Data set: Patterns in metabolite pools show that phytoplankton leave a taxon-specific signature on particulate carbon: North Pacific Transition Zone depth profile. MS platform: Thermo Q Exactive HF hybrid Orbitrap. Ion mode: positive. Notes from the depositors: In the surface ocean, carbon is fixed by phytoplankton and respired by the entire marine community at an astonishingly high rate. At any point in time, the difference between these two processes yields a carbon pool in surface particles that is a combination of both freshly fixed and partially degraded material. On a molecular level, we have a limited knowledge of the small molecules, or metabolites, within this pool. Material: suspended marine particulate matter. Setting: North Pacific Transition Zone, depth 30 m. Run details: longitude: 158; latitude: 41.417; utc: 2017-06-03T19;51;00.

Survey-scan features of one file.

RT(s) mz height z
133 328.223 2.0e5 -
133 442.258 1.1e5 -
133 129.070 9.3e4 -
133 386.254 8.3e4 -
133 246.170 7.4e4 -
133 239.103 4.9e4 -
133 229.119 4.9e4 -
133 166.102 4.8e4 -
133 244.133 4.5e4 -
133 190.050 4.4e4 -
133 336.326 4.3e4 -
134 218.139 4.6e5 -
134 181.026 3.8e5 -
134 147.080 3.2e5 -
134 198.053 2.2e5 -
134 222.053 1.3e5 -
134 223.094 1.1e5 -
134 127.076 8.6e4 -
134 264.159 8.0e4 -
134 253.153 7.5e4 -
134 194.129 5.8e4 -
135 117.070 1.1e5 -
135 93.070 6.8e4 -
135 172.097 6.2e4 -
136 262.165 1.2e5 -
136 524.241 8.8e4 -
136 178.097 7.9e4 -
136 170.092 7.7e4 -
136 395.227 7.4e4 -
136 281.099 7.3e4 -
136 171.102 6.2e4 -
136 164.118 5.5e4 -
136 262.144 4.7e4 -
136 594.364 4.6e5 1
136 302.207 3.6e5 1
136 331.205 3.4e5 2
136 332.218 2.9e5 -
136 210.160 2.9e5 -
136 373.245 2.6e5 -
136 269.160 1.9e5 -
